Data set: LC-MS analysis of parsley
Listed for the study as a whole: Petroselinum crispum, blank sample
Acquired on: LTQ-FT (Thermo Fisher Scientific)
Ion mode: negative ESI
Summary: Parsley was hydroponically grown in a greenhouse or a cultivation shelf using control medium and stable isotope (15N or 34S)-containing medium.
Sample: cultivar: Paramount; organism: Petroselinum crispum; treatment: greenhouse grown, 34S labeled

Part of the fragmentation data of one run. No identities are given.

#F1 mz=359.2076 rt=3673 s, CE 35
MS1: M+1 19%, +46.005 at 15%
124.9012 2
228.8827 2
238.0293 3
273.1589 3
275.2018 3
283.2217 6
303.2774 2
313.2664 4
315.1662 16
315.8554 3
327.2378 16
329.1605 6
341.2124 100
343.2918 12

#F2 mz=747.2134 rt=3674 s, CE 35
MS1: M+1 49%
255.2617 13
279.2926 16
416.2339 13
483.4016 13
490.3470 11
543.3096 24
573.2676 16
575.8456 13
580.6667 13
585.2758 21
597.2999 10
605.3097 100
629.5895 12
648.8074 19
671.2268 28
700.6533 35
701.4561 29
703.0001 83
717.4981 13
728.4709 31
729.5612 17
733.4894 10

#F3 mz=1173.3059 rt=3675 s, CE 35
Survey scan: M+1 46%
469.1979 13
659.1939 6
717.5402 4
719.5162 2
761.2859 5
900.5344 2
946.5219 3
965.3945 9
1000.0703 2
1043.1168 11
1044.1541 8
1087.2949 6
1113.3717 4
1128.0399 10
1129.1689 100
1137.2368 2
1154.1837 2

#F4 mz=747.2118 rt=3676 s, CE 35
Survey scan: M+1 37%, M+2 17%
255.3168 35
399.4237 18
416.0834 18
525.3464 19
532.1982 19
589.4291 30
597.9118 18
604.9811 95
605.6597 29
607.7767 22
612.4665 22
615.3558 23
648.7018 27
655.6340 23
660.8488 36
673.1949 24
700.6631 59
701.6220 58
703.5125 89
710.3948 55
728.2828 67
729.1837 100

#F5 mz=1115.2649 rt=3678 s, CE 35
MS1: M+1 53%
367.0316 2
659.0591 10
702.9517 4
862.9932 2
985.2646 4
1027.0857 100
1070.9602 38

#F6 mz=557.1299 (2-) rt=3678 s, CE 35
349.2649 2
471.1137 2
513.1010 100
535.0119 15

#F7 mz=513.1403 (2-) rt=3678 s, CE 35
145.0175 6
162.9917 41
187.1124 12
211.1351 9
291.1217 99
325.2957 5
338.2526 5
349.1341 100
367.1414 74
368.2831 6
381.3141 6
440.0420 17
453.3658 7
469.2690 46
491.3810 15
659.2296 20
770.8434 5
771.5915 4
863.1761 28
864.1694 9
881.1666 47
882.1898 8

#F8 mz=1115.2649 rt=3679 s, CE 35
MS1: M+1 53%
360.2109 2
367.2198 7
613.2902 3
778.2007 2
805.2157 2
921.0703 3
1015.2820 5
1027.1705 3
1028.0483 5
1029.1205 100
1055.2201 5
1061.5107 2
1072.6588 33
1073.4264 7
1087.3036 5
1099.1985 2

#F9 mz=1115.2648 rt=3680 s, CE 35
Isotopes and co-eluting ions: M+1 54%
659.1664 12
702.8418 7
863.1783 3
892.0347 2
985.1750 2
1027.1318 100
1028.6678 5
1070.8093 47

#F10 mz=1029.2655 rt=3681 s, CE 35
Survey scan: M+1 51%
291.1066 2
325.1012 3
367.1966 3
617.2706 4
659.1422 2
821.3276 2
943.1650 2
985.1523 100

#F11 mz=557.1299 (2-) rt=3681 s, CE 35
513.1655 100
535.0518 19

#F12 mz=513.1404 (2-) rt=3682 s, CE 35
145.1014 7
163.0863 47
187.0403 9
211.1838 8
219.2043 7
291.0932 100
292.1561 12
307.2369 5
349.1804 88
367.1505 85
368.0845 6
381.2746 3
440.0688 8
469.2509 39
491.3087 17
495.2429 4
659.0964 24
660.2044 6
771.1429 4
863.2161 27
881.1174 45
882.3015 8

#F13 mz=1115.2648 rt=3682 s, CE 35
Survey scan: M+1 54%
565.3261 8
609.4727 3
658.9591 7
660.7434 17
758.8005 8
840.7651 3
843.3740 4
844.6466 12
885.6002 7
985.1304 4
987.3000 4
997.5803 13
1011.0367 8
1020.7297 9
1028.3839 18
1029.1749 100
1030.9611 9
1039.4050 5
1072.2372 18
1073.0419 51
1087.5129 3
1099.1406 7

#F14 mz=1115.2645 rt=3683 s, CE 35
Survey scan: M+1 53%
639.1215 2
659.2272 10
660.2600 19
677.2292 4
703.0487 13
704.2246 10
831.5270 4
842.6637 3
986.1648 2
1010.4094 3
1027.0507 13
1028.1985 100
1030.1350 2
1071.8140 68
1097.3148 9
1103.4028 2

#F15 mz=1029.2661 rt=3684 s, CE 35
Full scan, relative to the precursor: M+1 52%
291.0998 2
367.0287 3
367.9618 2
617.0807 6
659.0042 4
678.3284 2
821.0820 3
984.4785 5
985.1499 100

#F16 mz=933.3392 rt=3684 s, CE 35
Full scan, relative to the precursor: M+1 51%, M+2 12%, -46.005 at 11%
389.3127 3
487.3398 3
545.2870 3
587.2682 3
614.4221 4
639.2302 4
757.4173 12
781.6156 5
799.3228 3
842.8986 5
857.3828 4
865.6710 3
874.2598 3
889.2466 100
892.5327 2
915.2962 7

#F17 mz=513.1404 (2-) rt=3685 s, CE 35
145.1107 4
163.0287 49
187.0895 10
211.0345 6
219.1436 5
291.1171 100
292.1709 12
329.1736 7
349.1984 72
367.1489 77
368.1183 10
431.2139 5
440.2808 5
469.2909 32
491.0883 10
659.1456 20
660.1441 5
771.2763 7
863.1475 18
864.2025 9
881.1340 49
882.2136 19

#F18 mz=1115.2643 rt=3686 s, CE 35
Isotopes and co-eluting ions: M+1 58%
367.2014 3
552.7679 3
660.1401 13
702.3758 6
703.7900 15
704.4330 3
784.9547 3
842.3374 5
864.4861 6
945.0184 3
986.0852 4
1010.1177 7
1019.8912 3
1027.5933 59
1028.2659 100
1029.9614 5
1042.4434 3
1053.9996 4
1070.8743 14
1071.8975 93
1085.8145 3
1101.9153 8

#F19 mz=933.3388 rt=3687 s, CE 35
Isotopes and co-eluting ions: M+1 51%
400.1461 2
413.3950 4
415.3393 9
511.0261 5
587.1569 7
623.1216 3
757.2189 14
769.1426 3
796.4009 3
799.3291 17
809.3810 9
833.1210 10
839.6127 6
845.8096 4
846.4363 2
854.8456 4
889.2170 100
905.0505 4
915.1949 5
916.7236 4

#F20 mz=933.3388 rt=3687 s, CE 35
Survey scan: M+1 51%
354.8043 8
356.0831 2
384.3420 3
389.2040 3
499.4934 2
598.8956 3
604.2320 10
606.3623 2
758.3696 24
800.2795 12
830.6581 2
852.3521 8
867.3242 7
875.5239 2
890.3176 100
898.6546 4
900.3488 5
905.3058 3
912.0476 5
916.0400 7
916.8729 12
924.4559 2

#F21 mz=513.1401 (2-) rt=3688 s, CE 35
163.0844 31
187.1017 15
211.0261 7
219.0300 8
291.1526 100
292.2084 14
325.2307 5
329.2230 3
349.2107 50
350.1484 5
367.2184 64
368.2717 14
431.4288 7
440.1771 5
469.2762 22
491.1884 14
659.0705 16
660.3345 8
863.1484 26
864.2391 13
881.2186 55
882.2274 8

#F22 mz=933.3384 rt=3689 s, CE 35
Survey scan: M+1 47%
415.4164 4
646.6476 5
728.0038 3
772.0042 5
799.0694 6
800.1641 23
850.2945 4
872.6440 5
874.6185 8
889.4969 14
890.3333 100
897.1796 6
901.9680 4
917.1323 4
917.8512 5

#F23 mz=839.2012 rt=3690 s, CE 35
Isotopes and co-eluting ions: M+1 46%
409.2806 18
426.4963 35
466.4184 20
513.3545 41
546.4000 19
563.1578 16
564.2195 22
581.3087 27
587.2106 37
708.6520 47
731.1245 86
767.2486 100
772.6337 39
785.4733 19
789.2830 25
792.9734 67
794.8661 41
795.4702 25
806.2493 39
812.2237 28
821.0790 37
821.7626 26

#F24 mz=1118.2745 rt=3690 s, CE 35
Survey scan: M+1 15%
660.2440 31
662.0051 10
739.9703 13
771.6244 9
835.5461 11
865.9507 10
920.3601 10
922.0553 8
924.1201 11
931.2290 25
948.8142 12
958.1595 9
967.2789 12
980.3372 15
1028.9371 20
1030.2072 100
1044.7627 9
1056.5432 11
1071.7748 8
1073.5598 64
1100.4263 14
1103.1755 17

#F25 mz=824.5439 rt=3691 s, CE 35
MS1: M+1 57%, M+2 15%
764.4833 100
780.2418 6
788.2916 3
801.8248 14

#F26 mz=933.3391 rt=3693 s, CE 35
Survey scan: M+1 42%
268.9081 8
308.0144 11
501.1323 5
545.0778 41
556.3939 4
571.6856 7
587.0164 5
602.2011 4
605.3751 24
616.5066 24
664.2154 4
709.5645 10
759.2864 5
773.4664 6
795.3683 10
800.9834 29
840.8724 6
874.5807 9
891.3228 100
900.0240 18
908.3986 30
917.4278 4

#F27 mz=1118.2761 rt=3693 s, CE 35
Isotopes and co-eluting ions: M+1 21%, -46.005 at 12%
563.4813 12
571.3194 10
606.2478 15
661.2911 28
672.4701 23
715.7885 9
726.4078 9
747.9907 6
794.3975 10
808.4701 17
845.1940 17
934.1674 14
1027.6490 14
1030.1163 100
1032.1033 15
1057.3990 29
1065.2698 9
1073.6228 24
1082.2544 33
1086.2761 9
1099.7104 9
1100.4104 24

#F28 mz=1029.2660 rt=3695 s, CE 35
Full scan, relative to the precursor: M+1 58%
660.0431 8
822.0294 8
944.3069 3
985.3718 17
986.1213 100

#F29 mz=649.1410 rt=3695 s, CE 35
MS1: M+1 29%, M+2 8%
219.0802 3
298.0460 5
299.3203 3
325.1161 5
466.0958 5
560.6689 3
563.0679 9
573.7640 5
583.5324 6
588.3865 6
600.5839 3
603.1929 5
604.3234 5
605.4475 34
606.1257 100
607.4626 7
608.4236 3
619.4614 5
627.8510 4
631.4584 13
632.2658 10
633.8423 3

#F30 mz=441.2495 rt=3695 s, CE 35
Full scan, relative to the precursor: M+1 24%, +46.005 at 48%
161.0245 10
241.0218 17
271.2231 8
291.2513 8
295.3147 8
307.2141 14
323.2925 41
324.3187 12
331.1859 15
335.2858 8
351.1339 14
353.1291 8
355.3468 8
361.2690 15
376.9312 8
381.2968 100
394.8089 28
397.1930 11
399.1428 13
419.8702 9
423.3470 40
424.1115 16

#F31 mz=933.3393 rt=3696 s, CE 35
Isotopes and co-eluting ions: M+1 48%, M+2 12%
269.1447 28
384.2212 10
418.8600 24
474.2156 23
520.9780 14
535.0974 12
545.5725 20
587.2809 14
605.2860 41
665.4803 12
755.4632 10
768.0105 12
769.3714 52
801.3398 29
811.4681 25
819.2275 10
849.4266 10
857.4932 60
889.3670 8
890.1825 28
891.5106 100
916.4410 56

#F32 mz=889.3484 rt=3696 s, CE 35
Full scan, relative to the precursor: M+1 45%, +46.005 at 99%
269.2053 7
545.2877 3
587.2385 100
605.1791 42
781.0310 5
845.4001 3
847.3588 4

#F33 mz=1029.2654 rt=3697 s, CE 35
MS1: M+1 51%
292.0363 3
659.0027 4
660.0922 3
821.9180 3
943.9850 2
985.5663 24
986.2061 100

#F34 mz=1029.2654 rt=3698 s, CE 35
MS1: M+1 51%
628.3527 3
704.0923 4
843.1207 5
869.5839 4
945.0120 6
957.2471 2
959.2125 3
971.3918 2
980.5601 2
985.4590 3
986.3196 16
987.1526 100
1011.9022 4

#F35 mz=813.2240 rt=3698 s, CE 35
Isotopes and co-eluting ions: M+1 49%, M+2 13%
269.0586 17
449.3123 11
460.3060 19
471.5255 12
483.4824 26
563.1293 26
587.2078 62
595.5135 13
605.2900 24
623.2797 24
636.4915 14
637.4515 21
663.6625 10
671.4389 13
732.5867 13
735.4252 22
753.3367 50
769.1505 100
772.5439 17
783.1992 14
794.3928 27
795.2153 76

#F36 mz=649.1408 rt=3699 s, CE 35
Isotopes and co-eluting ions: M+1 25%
223.0229 4
296.2933 3
298.0217 4
299.0648 3
314.7382 4
348.1647 3
396.6606 4
471.2838 3
555.7559 3
559.7486 4
565.3802 2
566.1241 5
568.4562 4
589.6063 5
603.3692 3
604.1539 7
606.0694 100
610.8875 3
614.2196 6
631.2411 12
632.1554 5

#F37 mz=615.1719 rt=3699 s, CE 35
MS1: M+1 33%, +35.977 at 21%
307.2021 17
325.1982 6
349.2067 17
389.3685 5
425.1279 14
427.2806 42
451.2053 15
468.1429 7
469.2742 100
471.1890 81
509.3818 13
513.1664 30
525.1830 15
527.1330 6
542.2855 8
543.3491 8
553.3526 15
569.2519 16
571.2697 42
579.2668 8
583.3441 7
597.1804 55

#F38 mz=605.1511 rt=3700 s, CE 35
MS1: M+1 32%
269.0641 100
311.1557 3
443.2193 5
455.2634 3
473.2252 30
545.1851 32
559.2108 2
563.2031 69

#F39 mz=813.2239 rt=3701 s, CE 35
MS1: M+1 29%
269.2524 11
294.1652 10
297.7117 19
443.1886 13
455.2452 10
474.2853 14
482.1216 12
545.6230 13
587.1769 100
605.1859 35
613.1588 10
648.5489 11
685.9797 15
695.3297 13
720.8148 8
736.4051 13
742.7439 26
761.1915 8
766.4058 20
767.9485 21
769.1791 28
795.1376 75

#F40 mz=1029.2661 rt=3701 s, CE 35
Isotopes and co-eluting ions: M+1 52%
291.9368 3
325.1194 3
388.2669 5
488.7116 3
579.2600 3
631.3749 3
660.4361 11
661.5293 3
673.1945 3
723.3914 4
746.3777 3
822.3645 5
895.7559 8
945.1401 4
950.5249 3
951.8168 6
952.7413 3
985.1565 3
986.6124 19
987.2762 100
1012.3761 7
1013.5461 11

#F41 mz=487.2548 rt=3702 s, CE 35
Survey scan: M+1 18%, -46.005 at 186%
167.0941 3
214.0504 3
237.2349 2
245.1699 3
253.1719 7
283.3339 4
322.9701 6
347.0413 3
370.3143 3
386.8811 2
391.2481 7
401.4327 4
413.6649 5
420.1156 3
425.7377 10
441.1574 100
443.1024 14
447.0695 3
451.2646 2
457.4619 18
468.9300 6

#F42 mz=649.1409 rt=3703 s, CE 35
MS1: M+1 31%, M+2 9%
587.4360 3
604.1192 4
605.2126 100
630.0864 2
630.8131 3

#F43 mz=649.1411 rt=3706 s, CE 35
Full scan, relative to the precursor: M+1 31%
591.4847 2
603.3736 3
604.6221 4
605.2582 100
606.0827 2
612.9196 2
617.2308 3
630.2750 3
631.4484 3

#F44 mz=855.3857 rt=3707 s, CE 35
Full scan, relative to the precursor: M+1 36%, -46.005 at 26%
408.1697 8
545.4093 25
563.1371 28
587.0597 8
604.8794 9
647.0666 8
649.4887 10
659.3976 11
677.3381 17
691.5750 10
693.4595 18
737.4246 10
750.7752 8
769.1431 11
778.3917 12
789.3074 12
793.3994 35
795.4178 8
808.3522 10
811.0717 100
813.5912 30
837.2314 40

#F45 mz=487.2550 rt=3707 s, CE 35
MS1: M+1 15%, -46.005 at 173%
195.2339 2
257.2075 3
313.1684 8
325.1815 2
339.2571 3
341.0302 2
373.3598 5
381.2250 7
388.0830 4
388.7037 3
391.0595 2
399.2132 6
415.2773 12
425.3785 5
431.3544 3
441.1726 100
442.9391 5
451.2666 12
452.2082 4
465.4366 5
469.2090 13
477.8016 6

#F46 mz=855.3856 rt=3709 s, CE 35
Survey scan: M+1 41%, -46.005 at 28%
306.7330 23
471.5159 34
473.3557 45
478.2416 14
479.2311 17
563.2389 43
580.0170 21
605.3267 59
647.3772 18
730.9836 22
737.3089 20
743.2275 20
748.9880 22
765.8734 22
793.4039 20
795.2562 100
811.1441 26
812.0161 22
813.5414 65
819.2413 31
832.4023 25
837.1583 16

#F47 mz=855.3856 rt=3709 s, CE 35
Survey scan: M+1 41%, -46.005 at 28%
423.0504 45
471.5563 36
523.4567 85
570.5662 36
598.2640 39
662.6159 68
663.3824 46
694.3200 100
709.5410 41
733.8006 61
759.5067 63
769.4816 62
780.3148 34
783.1333 41
793.3214 58
812.5284 76
814.2063 66
824.2421 33
826.3577 42
828.6646 36
837.8251 65
838.5032 37

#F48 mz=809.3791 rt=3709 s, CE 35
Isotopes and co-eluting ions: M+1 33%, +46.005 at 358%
253.1256 2
397.2153 20
415.1274 19
559.2840 100
577.2908 62
647.2587 3
765.2586 4
790.7999 2

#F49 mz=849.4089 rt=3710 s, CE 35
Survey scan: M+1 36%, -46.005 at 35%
511.4926 24
512.4044 19
572.1854 15
601.2651 34
613.0164 17
615.4922 20
639.9373 15
669.5435 14
675.1536 25
691.4688 24
759.2597 23
761.5281 34
764.4443 29
765.1699 27
777.7773 23
803.1166 30
805.4376 100
810.9597 34
813.3713 29
817.3152 67
826.0139 16
831.3011 16

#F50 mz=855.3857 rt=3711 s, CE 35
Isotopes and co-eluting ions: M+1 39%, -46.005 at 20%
451.2960 25
466.4219 12
524.2903 12
594.2442 18
631.9621 21
634.3468 21
642.6051 18
688.0883 23
751.6130 22
782.6730 14
783.7286 24
788.0517 41
793.3984 100
796.3423 69
810.3588 64
812.2614 90
813.4481 16
814.6873 64
816.4335 14
833.9915 15
836.3868 25
838.5045 36

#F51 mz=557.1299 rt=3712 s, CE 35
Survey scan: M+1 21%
471.1372 4
513.1396 100
535.0735 6

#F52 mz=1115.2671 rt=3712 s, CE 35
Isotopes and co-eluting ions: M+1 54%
367.1134 2
513.1621 3
659.1964 5
702.9727 17
761.2079 3
803.4497 6
843.5669 4
855.4355 2
911.3440 3
985.5669 4
1009.0709 2
1011.3988 7
1026.5536 3
1027.2266 100
1028.5710 13
1033.9954 7
1055.3535 13
1070.8733 48
1083.8909 4
1096.5408 9
1097.1658 2

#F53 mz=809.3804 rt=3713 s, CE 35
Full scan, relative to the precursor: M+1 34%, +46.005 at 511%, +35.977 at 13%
253.2284 2
397.1572 15
415.2526 13
559.2318 100
577.1660 45
647.3035 3

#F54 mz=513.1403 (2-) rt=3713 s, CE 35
145.0195 3
162.9565 47
187.0031 9
203.1253 3
277.2601 2
289.3370 4
291.0894 21
325.2679 5
349.1600 100
367.1254 16
368.1779 3
381.3805 4
435.1036 3
440.2251 3
467.2949 6
469.1473 45
491.3810 7
493.0598 3
493.9197 2
495.5992 4
863.0787 8
881.0620 10

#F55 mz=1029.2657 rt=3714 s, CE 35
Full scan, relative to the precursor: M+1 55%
291.0771 2
325.2217 3
659.2417 8
702.7150 3
821.2686 5
985.1580 100

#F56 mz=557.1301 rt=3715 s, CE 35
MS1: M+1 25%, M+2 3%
471.3389 2
513.2016 100
535.1249 5

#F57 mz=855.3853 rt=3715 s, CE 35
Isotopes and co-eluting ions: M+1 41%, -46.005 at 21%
417.1360 10
441.1404 6
488.9634 5
509.1495 8
525.4580 6
529.3679 7
538.6735 4
563.3228 6
565.1658 4
575.2874 15
587.1758 22
603.4083 5
671.3107 5
685.4349 9
714.4328 4
770.2733 8
785.0542 5
795.0943 5
797.4983 6
813.0512 100
813.7334 9
839.5628 7

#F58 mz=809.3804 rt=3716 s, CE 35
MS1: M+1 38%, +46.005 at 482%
253.2166 5
383.2731 3
397.1747 25
398.2505 8
415.1856 13
416.1828 12
439.2157 3
559.2599 68
560.3109 100
577.1892 45
578.3113 50
648.3178 5
788.3619 6

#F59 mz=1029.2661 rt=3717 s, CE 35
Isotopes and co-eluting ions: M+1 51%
659.1533 3
821.1653 9
941.2706 3
942.9115 3
985.0620 100

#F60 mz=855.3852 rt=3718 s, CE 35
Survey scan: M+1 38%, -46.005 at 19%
448.3461 5
488.2010 5
545.2405 7
546.6005 7
574.7244 5
587.3204 10
605.3102 7
614.8709 5
667.3997 4
681.2327 12
715.4844 12
725.3926 16
733.2914 5
751.7495 6
785.4875 5
794.7892 4
810.4785 8
813.1898 100
815.7430 13
835.4489 13
837.5577 7
839.5276 43

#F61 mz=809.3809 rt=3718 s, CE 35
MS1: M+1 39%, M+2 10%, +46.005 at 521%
397.2495 16
398.2219 9
415.2518 10
416.2204 9
559.2632 90
560.3041 100
577.2681 53
578.3478 40
634.3958 2
764.9523 3

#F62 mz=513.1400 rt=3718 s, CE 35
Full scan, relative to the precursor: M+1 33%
163.0680 35
291.0297 10
307.2667 4
325.0450 4
349.1881 100
367.1467 5
381.1201 2
417.2806 2
445.0186 2
466.9926 7
469.2772 35
470.4975 2
477.2922 3
484.9286 2
495.3152 8

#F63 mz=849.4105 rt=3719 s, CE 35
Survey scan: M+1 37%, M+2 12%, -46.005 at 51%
431.3475 14
493.1354 41
511.3696 26
517.4490 33
519.6751 19
545.4453 36
560.3714 20
561.0464 50
575.1534 22
579.2603 31
587.6748 20
621.3641 14
672.2647 18
717.5623 43
791.5053 23
805.1511 31
805.7630 27
811.0641 43
819.3847 18
822.4675 30
827.2637 25
831.3201 100
